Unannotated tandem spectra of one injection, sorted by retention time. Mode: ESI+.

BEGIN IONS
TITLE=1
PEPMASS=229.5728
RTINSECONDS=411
56.968 2
77.039 9
95.048 12
105.032 60
106.036 5
117.000 3
130.998 3
149.011 2
160.987 16
163.078 3
165.992 2
178.998 35
184.002 3
197.008 59
198.014 2
202.013 2
215.018 100
216.022 5
END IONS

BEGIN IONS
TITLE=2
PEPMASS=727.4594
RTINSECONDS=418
89.062 54
102.070 16
121.066 25
124.082 18
133.087 100
144.079 22
146.096 14
147.082 14
155.101 13
165.093 18
166.092 21
177.114 46
221.141 14
247.208 57
291.235 46
407.209 19
451.236 17
495.263 13
724.438 88
724.939 71
725.444 37
725.944 14
END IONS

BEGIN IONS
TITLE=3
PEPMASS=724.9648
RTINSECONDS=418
87.046 12
89.062 50
102.070 15
121.066 26
124.083 17
133.087 100
144.079 23
146.095 9
147.082 13
149.097 9
155.101 12
165.092 19
166.093 20
177.114 52
188.106 10
221.141 13
247.208 62
248.212 10
291.236 45
407.208 15
451.236 19
495.261 12
END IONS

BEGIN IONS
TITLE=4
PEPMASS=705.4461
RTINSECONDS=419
89.062 7
102.070 2
121.067 4
124.083 2
133.088 13
144.079 3
147.083 2
165.094 3
166.093 3
177.115 6
188.106 2
247.209 8
291.236 6
365.142 6
407.210 2
451.237 3
495.264 2
702.426 15
702.929 11
703.431 6
703.932 2
705.436 100
END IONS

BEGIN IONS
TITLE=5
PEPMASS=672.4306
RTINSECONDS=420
89.062 63
121.066 31
133.088 100
144.079 25
147.083 19
149.098 10
165.094 18
166.094 16
177.115 52
221.142 13
247.209 68
248.212 12
291.236 46
292.238 11
363.184 15
407.211 35
451.237 38
452.240 11
495.266 28
647.378 25
647.879 16
669.394 16
END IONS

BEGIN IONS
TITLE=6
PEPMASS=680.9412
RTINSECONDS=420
89.062 53
102.070 15
121.067 38
124.083 19
133.088 100
144.080 28
147.083 17
149.098 10
155.102 12
165.093 22
166.093 24
177.115 49
221.142 12
247.209 66
248.213 13
291.236 49
337.110 28
365.141 64
366.145 14
407.210 23
451.238 25
495.264 14
END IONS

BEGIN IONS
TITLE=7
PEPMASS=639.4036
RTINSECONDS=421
89.062 6
102.070 2
121.067 5
124.083 2
133.088 10
144.080 2
147.083 2
165.094 2
166.093 2
177.115 5
221.141 1
247.210 7
248.213 1
291.237 4
407.210 3
451.239 2
495.265 2
636.387 19
636.888 13
637.390 6
637.891 2
639.396 100
END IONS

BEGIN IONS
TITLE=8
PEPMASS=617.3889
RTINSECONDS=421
89.062 6
102.070 2
121.067 5
124.083 2
133.088 9
144.079 3
147.083 2
165.094 2
166.093 2
177.115 5
247.210 6
291.236 4
407.213 2
451.239 2
477.997 3
540.015 7
558.027 3
614.372 20
614.874 13
615.376 6
615.876 2
617.381 100
END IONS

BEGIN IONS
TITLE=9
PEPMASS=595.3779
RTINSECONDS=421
85.104 8
89.062 34
102.070 10
121.067 32
124.083 10
133.088 50
144.080 13
147.082 11
149.097 7
165.093 12
166.094 8
177.115 22
247.209 35
248.212 7
291.237 19
407.209 11
451.238 10
495.265 8
592.360 100
592.861 69
593.362 35
593.863 10
END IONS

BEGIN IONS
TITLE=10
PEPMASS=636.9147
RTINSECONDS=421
85.103 10
87.046 10
89.062 64
102.070 18
121.066 47
124.082 17
133.088 100
144.079 35
147.082 20
149.098 13
165.094 22
166.093 23
177.115 52
188.106 14
221.141 15
247.209 71
248.212 12
291.235 48
363.185 11
407.211 24
451.240 26
495.266 21
END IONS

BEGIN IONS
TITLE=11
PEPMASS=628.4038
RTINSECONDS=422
85.103 14
89.062 64
121.067 38
133.088 100
144.080 23
147.083 21
149.099 17
165.093 22
166.092 21
177.115 49
221.140 14
247.209 60
291.235 43
363.184 13
407.212 36
451.238 36
495.264 23
595.368 12
603.351 32
603.856 22
625.041 16
625.374 18
END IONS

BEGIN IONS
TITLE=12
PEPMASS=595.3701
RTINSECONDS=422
89.062 6
102.070 1
121.067 5
124.082 2
133.088 9
144.079 2
147.083 2
149.098 1
165.094 2
166.093 2
177.115 4
247.209 6
248.213 1
291.235 3
407.212 2
451.237 3
495.265 2
592.359 19
592.861 12
593.361 7
593.860 2
595.367 100
END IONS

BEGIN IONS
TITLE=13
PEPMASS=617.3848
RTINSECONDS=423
89.062 5
121.067 4
133.088 9
144.080 3
147.082 2
177.115 4
247.209 6
291.235 4
319.229 5
393.976 2
407.211 2
413.984 2
451.237 3
455.994 3
476.002 3
477.996 5
540.014 14
558.025 5
614.371 18
614.873 11
615.375 6
617.380 100
END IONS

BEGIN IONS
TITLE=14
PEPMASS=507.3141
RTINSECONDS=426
89.061 7
105.034 2
121.067 16
133.088 10
135.083 2
147.083 3
149.062 12
166.092 3
177.115 7
218.102 2
233.073 3
247.207 4
251.081 2
277.099 4
291.234 3
407.206 3
451.237 5
495.270 4
504.304 22
504.807 18
505.303 15
507.316 100
END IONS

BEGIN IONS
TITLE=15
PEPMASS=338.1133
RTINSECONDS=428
105.034 69
149.063 21
183.137 20
255.093 24
273.108 37
335.205 46
338.112 100
END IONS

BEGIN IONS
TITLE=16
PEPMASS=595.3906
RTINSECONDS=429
89.062 2
121.067 1
133.088 3
144.080 1
149.062 2
163.078 1
166.094 1
177.116 2
247.209 1
261.226 1
279.238 1
291.236 1
407.211 1
451.243 1
495.267 1
509.286 1
539.293 1
592.361 2
592.862 1
593.365 1
595.392 100
END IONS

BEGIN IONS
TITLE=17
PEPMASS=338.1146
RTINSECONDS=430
105.036 84
163.077 19
189.044 19
197.020 27
215.028 28
255.097 23
273.105 20
338.113 100
END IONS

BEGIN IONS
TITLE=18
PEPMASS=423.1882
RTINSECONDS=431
105.037 2
109.103 1
112.053 1
162.982 1
163.056 1
163.077 2
180.993 3
243.107 1
251.085 1
277.104 1
294.146 1
301.147 36
302.151 6
303.151 1
339.226 1
353.211 3
371.217 6
372.223 2
420.290 26
421.292 6
423.188 100
END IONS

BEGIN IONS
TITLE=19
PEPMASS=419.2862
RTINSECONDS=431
105.036 5
142.062 1
151.006 1
155.071 1
163.078 12
164.082 1
171.066 1
181.037 1
197.012 1
199.098 1
215.023 1
251.083 1
293.141 3
301.147 5
302.154 1
333.178 2
335.198 1
353.206 2
371.221 4
419.287 100
END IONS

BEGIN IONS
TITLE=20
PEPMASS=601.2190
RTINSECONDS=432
89.063 2
105.035 1
121.068 1
133.088 3
144.081 1
149.063 1
163.078 2
165.093 1
177.117 1
233.083 23
234.087 3
261.114 2
261.226 1
365.145 4
381.103 26
382.108 6
383.109 1
409.135 1
479.180 6
480.181 1
599.371 3
601.220 100
END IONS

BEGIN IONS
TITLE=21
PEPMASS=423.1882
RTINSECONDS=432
85.103 1
89.063 2
105.035 2
133.093 2
152.999 3
162.984 2
163.055 2
163.078 2
179.111 1
180.992 5
218.100 1
251.080 1
301.147 38
302.151 8
303.158 1
353.209 6
354.214 2
371.220 8
372.224 3
420.290 32
421.292 9
423.189 100
END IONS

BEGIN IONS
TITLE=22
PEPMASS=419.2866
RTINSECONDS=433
89.064 1
105.036 6
112.052 1
123.005 1
133.088 2
141.022 1
142.064 1
152.998 1
155.071 1
163.080 7
164.084 1
169.015 2
187.025 1
197.015 1
215.024 1
292.131 1
293.144 2
301.149 4
333.170 1
353.207 3
371.221 3
419.287 100
END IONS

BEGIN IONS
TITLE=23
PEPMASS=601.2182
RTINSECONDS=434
89.062 1
105.037 1
121.067 1
133.089 2
149.063 1
163.078 1
177.117 1
233.083 18
234.086 2
261.115 2
261.225 1
365.144 2
381.102 19
382.106 4
383.108 1
409.134 1
421.133 1
479.178 13
480.180 4
481.179 1
599.369 2
601.219 100
END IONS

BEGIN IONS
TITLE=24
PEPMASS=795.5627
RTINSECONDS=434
89.062 1
133.089 1
177.115 1
793.491 1
793.548 2
795.563 100
END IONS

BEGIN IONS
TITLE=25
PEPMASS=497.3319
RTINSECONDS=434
80.055 2
85.107 3
89.063 8
133.089 9
144.078 3
177.116 5
207.057 2
221.145 2
233.072 2
241.221 2
251.083 3
277.102 2
289.169 3
321.130 2
472.310 3
472.810 2
494.322 23
494.575 3
494.825 20
495.322 9
495.823 3
497.332 100
END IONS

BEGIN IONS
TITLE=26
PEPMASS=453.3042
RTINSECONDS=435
87.048 2
89.062 9
105.034 2
133.090 13
149.060 2
174.077 2
177.115 3
189.049 2
205.052 3
207.059 2
233.074 3
251.060 7
251.085 5
277.098 5
377.222 2
428.280 2
428.785 2
450.295 55
450.797 37
451.223 2
451.295 13
453.304 100
END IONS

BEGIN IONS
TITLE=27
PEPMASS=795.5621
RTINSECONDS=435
133.088 1
793.507 1
793.545 1
795.563 100
END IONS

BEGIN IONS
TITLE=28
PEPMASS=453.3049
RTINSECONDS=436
71.091 3
85.105 3
89.062 9
133.089 10
151.078 3
161.066 4
177.117 5
205.054 6
207.058 2
215.034 2
233.073 6
251.084 7
277.104 7
289.173 2
296.197 3
321.126 2
365.151 4
428.283 3
450.295 55
450.798 41
451.296 12
453.304 100
END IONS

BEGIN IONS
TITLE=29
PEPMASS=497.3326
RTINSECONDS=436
71.088 2
85.106 2
89.063 7
105.036 2
124.080 2
133.088 9
144.082 2
166.093 2
177.116 7
233.073 3
251.083 4
277.103 3
333.197 2
340.227 3
472.815 2
494.324 22
494.573 4
494.824 20
495.324 10
495.582 2
495.826 4
497.332 100
END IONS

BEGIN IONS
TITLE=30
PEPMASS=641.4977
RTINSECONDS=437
71.087 5
85.105 13
87.047 10
89.062 63
117.092 10
127.151 5
131.073 7
133.089 100
134.093 9
135.092 5
144.079 5
149.063 5
163.079 6
175.099 8
177.116 50
221.143 8
261.227 5
451.243 5
459.283 5
592.394 5
639.421 45
639.904 6
END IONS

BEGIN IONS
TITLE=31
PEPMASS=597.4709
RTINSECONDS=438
85.104 21
89.063 70
111.118 5
113.135 6
121.068 5
131.072 5
133.089 100
134.093 9
149.063 22
163.079 13
177.115 45
221.143 7
233.082 35
265.171 5
381.101 40
382.107 7
407.066 8
415.258 6
479.178 20
594.394 5
595.389 66
595.872 10
END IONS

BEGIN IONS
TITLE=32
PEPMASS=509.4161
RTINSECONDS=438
71.090 5
85.104 10
87.046 4
89.063 36
90.066 4
105.035 4
111.123 3
125.094 3
133.089 38
134.090 3
149.061 4
163.079 4
177.117 19
221.144 4
251.085 4
277.102 4
283.179 7
289.177 3
327.205 5
340.224 8
377.224 3
507.340 100
END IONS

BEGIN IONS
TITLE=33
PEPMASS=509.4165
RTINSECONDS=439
71.089 8
85.102 13
89.062 59
90.066 5
99.119 4
105.037 5
117.093 4
133.088 75
134.091 7
144.082 6
177.114 28
178.119 6
233.084 5
239.155 6
251.087 7
283.181 5
289.169 7
327.203 8
333.194 8
340.224 6
507.341 100
507.817 4
END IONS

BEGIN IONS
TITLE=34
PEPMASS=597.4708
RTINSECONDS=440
71.089 5
85.105 16
87.047 8
89.063 65
99.121 5
111.120 7
113.135 5
117.094 9
125.136 5
127.151 4
133.089 100
134.091 5
177.115 44
178.120 5
221.144 8
233.081 4
340.224 5
381.105 5
407.064 6
415.261 9
595.386 23
595.875 4
END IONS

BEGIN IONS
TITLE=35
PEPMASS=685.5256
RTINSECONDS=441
71.089 8
85.104 13
87.048 7
89.063 49
99.119 4
111.117 5
113.135 4
117.093 11
127.150 4
131.073 6
133.089 100
134.093 6
177.116 51
183.214 8
221.142 9
227.242 4
355.286 10
636.413 5
682.426 7
683.442 13
683.931 6
685.528 5
END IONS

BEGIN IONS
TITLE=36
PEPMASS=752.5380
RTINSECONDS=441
751.536 100
752.539 38
END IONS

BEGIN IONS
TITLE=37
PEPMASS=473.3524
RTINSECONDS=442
89.063 3
133.089 2
144.081 1
177.114 1
207.056 1
233.072 1
251.085 1
277.098 1
289.171 1
318.212 1
333.196 1
471.326 1
473.355 100
END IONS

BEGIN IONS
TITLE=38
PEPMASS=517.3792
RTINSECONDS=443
89.061 1
102.072 1
133.087 2
144.079 1
177.115 1
251.084 1
333.194 1
362.242 1
514.318 1
514.827 1
515.329 1
515.368 2
517.382 100
END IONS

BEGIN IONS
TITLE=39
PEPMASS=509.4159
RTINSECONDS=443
71.088 13
85.104 22
87.047 8
89.062 88
99.119 6
111.120 5
131.072 4
133.088 100
135.104 4
177.115 40
183.214 4
239.150 4
251.086 4
274.182 7
283.180 9
318.209 4
327.207 7
340.225 4
465.384 7
483.306 4
507.265 4
507.338 10
END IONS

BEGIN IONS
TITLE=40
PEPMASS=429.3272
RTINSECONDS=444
89.062 1
133.088 1
161.067 1
196.089 1
207.058 1
215.028 1
233.075 1
251.085 2
274.185 1
277.102 2
303.119 1
321.129 1
365.156 1
384.254 1
406.267 2
406.771 1
429.328 100
END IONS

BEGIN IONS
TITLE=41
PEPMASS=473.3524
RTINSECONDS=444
69.077 1
89.063 1
133.088 2
144.080 1
177.116 1
207.056 1
221.050 1
233.076 1
251.088 1
277.101 1
289.172 1
318.213 2
333.201 1
345.237 1
450.293 1
471.339 1
473.356 100
END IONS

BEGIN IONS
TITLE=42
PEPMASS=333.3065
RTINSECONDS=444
71.089 9
85.105 19
89.063 12
91.058 18
105.037 34
133.089 7
149.063 100
150.067 19
151.099 13
179.008 6
197.018 19
207.058 6
215.029 9
216.031 5
240.272 11
END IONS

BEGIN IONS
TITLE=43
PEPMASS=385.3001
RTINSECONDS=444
89.061 1
161.067 2
163.033 1
174.074 2
181.042 1
183.080 1
189.051 2
207.056 5
227.109 2
230.159 1
233.074 4
251.084 7
277.103 5
293.152 1
303.111 1
321.130 3
340.229 1
345.243 1
362.241 6
362.738 2
365.153 2
385.301 100
END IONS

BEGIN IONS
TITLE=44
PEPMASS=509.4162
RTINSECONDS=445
71.089 16
85.104 23
89.062 84
90.066 6
97.105 5
99.120 5
107.076 5
111.118 5
113.135 6
117.094 5
133.089 100
134.090 6
149.064 5
177.117 34
183.213 4
239.158 4
274.187 12
283.178 4
318.211 8
327.210 13
340.223 5
507.343 16
END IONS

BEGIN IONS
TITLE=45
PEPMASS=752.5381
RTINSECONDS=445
751.535 100
752.408 1
752.539 38
END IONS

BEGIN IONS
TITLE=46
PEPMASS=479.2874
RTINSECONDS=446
89.062 4
109.008 3
133.088 6
137.003 47
147.023 4
155.013 3
163.019 3
173.003 2
175.018 3
177.115 2
191.014 16
193.066 5
200.998 10
219.009 100
220.012 9
237.021 11
275.074 7
283.181 2
293.084 10
349.148 7
423.225 2
477.330 2
END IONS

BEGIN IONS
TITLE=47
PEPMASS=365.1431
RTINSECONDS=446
89.026 8
89.063 8
105.036 12
133.105 11
145.102 10
159.120 8
163.033 14
181.043 12
183.078 11
205.093 11
207.058 45
233.074 27
251.086 49
252.087 8
277.100 32
321.125 10
325.204 11
340.228 21
362.241 58
362.741 100
363.239 26
365.143 72
END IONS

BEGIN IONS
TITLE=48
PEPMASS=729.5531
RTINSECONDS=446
85.104 13
87.047 6
89.063 60
99.119 5
113.135 8
117.094 10
127.150 6
131.074 5
133.088 100
134.093 9
175.099 6
177.115 43
183.215 23
184.076 9
221.142 12
227.243 8
265.168 6
271.267 8
315.296 6
663.482 7
680.454 5
727.463 5
END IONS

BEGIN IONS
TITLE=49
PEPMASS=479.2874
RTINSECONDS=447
89.062 6
109.006 2
133.088 7
137.002 46
147.023 3
155.014 3
163.019 2
173.003 2
175.019 3
177.115 3
191.014 14
193.066 6
200.998 10
219.009 100
220.013 7
237.020 11
275.072 7
283.179 3
293.084 7
349.147 7
465.388 2
477.330 4
END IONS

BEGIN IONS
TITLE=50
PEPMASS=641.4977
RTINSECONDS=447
71.089 2
85.104 3
87.047 2
89.063 25
113.135 2
117.092 2
127.150 2
133.088 29
134.092 2
177.116 15
178.119 2
183.213 3
221.143 2
227.241 2
325.205 100
326.208 16
327.212 3
337.111 75
338.115 14
355.223 2
459.293 2
639.424 2
END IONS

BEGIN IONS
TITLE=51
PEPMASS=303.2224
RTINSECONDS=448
71.016 26
89.026 100
90.030 2
99.013 4
105.034 3
145.088 17
249.049 3
END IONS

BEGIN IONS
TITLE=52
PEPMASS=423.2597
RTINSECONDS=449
134.987 10
152.998 40
154.001 1
162.982 32
163.986 1
171.009 1
180.993 100
181.996 5
182.997 1
199.004 16
237.057 5
255.068 2
311.132 2
END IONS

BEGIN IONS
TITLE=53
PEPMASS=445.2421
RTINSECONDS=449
159.022 1
177.032 2
179.071 11
231.043 1
259.039 9
277.051 2
287.108 2
315.104 12
316.108 2
333.114 7
343.171 3
345.186 1
371.167 2
389.178 16
390.182 3
443.344 100
445.242 38
END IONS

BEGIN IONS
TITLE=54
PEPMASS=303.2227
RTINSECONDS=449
71.016 25
89.027 100
145.089 27
179.005 5
249.048 8
251.085 9
END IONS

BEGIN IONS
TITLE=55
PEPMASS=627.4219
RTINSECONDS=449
89.064 2
103.040 1
133.089 4
177.112 1
251.082 1
269.140 1
274.042 1
318.216 2
325.205 100
326.209 19
327.211 4
330.109 2
358.138 1
413.268 1
414.198 2
442.235 2
542.025 2
591.395 4
592.395 1
624.047 26
625.046 3
END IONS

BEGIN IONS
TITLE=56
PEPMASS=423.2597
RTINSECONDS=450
106.992 1
134.987 12
152.998 47
154.001 1
162.982 35
163.986 2
171.009 1
180.993 100
181.997 4
182.997 1
199.004 15
237.057 4
255.068 1
311.132 1
END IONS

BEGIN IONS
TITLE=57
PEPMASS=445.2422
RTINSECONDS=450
159.021 1
177.032 3
179.071 12
197.082 1
217.978 1
259.039 10
277.051 2
287.108 2
315.103 13
316.107 1
333.114 8
343.171 3
345.187 1
371.167 3
389.178 18
390.182 3
443.344 100
445.243 40
END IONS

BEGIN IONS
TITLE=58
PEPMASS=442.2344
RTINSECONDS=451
152.998 10
159.021 7
162.982 8
177.032 16
179.071 67
180.993 38
217.978 13
230.158 7
246.010 8
259.039 54
274.043 9
277.049 8
287.107 16
302.074 7
315.104 69
316.106 7
333.115 43
343.171 20
345.187 8
371.168 17
389.178 100
390.181 7
END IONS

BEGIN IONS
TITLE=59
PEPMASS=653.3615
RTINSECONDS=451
89.062 15
133.090 16
177.116 11
184.077 62
217.979 19
230.158 18
246.010 35
274.042 77
302.074 89
330.106 100
337.110 43
338.114 11
358.139 82
386.171 74
386.673 25
414.203 49
414.701 17
441.286 9
442.235 64
442.736 28
445.240 28
650.449 11
END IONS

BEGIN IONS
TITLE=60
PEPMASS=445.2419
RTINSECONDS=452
177.032 1
179.071 6
259.039 5
287.107 1
315.103 6
333.114 4
343.171 1
371.168 1
389.178 7
390.181 1
443.344 100
445.242 16
END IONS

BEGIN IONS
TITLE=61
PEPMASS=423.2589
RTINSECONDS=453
89.063 2
133.089 1
134.987 12
152.997 50
154.002 2
162.982 37
163.986 1
171.009 1
180.993 100
181.996 5
199.004 15
237.056 4
255.067 1
311.131 1
END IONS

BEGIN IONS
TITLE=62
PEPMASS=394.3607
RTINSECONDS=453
71.088 29
85.104 31
89.062 99
127.152 11
133.089 91
134.091 8
149.063 8
151.099 23
177.113 36
183.217 10
195.127 100
205.020 10
230.157 11
377.332 22
END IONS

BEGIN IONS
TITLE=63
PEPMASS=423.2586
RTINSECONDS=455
85.103 1
89.062 5
133.087 3
134.987 12
152.997 50
154.000 2
162.982 38
163.985 1
171.009 1
180.993 100
181.996 4
182.996 1
199.003 16
237.056 4
239.151 1
255.068 2
311.131 1
END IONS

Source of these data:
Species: Homo sapiens
Acquired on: maXis
Preparation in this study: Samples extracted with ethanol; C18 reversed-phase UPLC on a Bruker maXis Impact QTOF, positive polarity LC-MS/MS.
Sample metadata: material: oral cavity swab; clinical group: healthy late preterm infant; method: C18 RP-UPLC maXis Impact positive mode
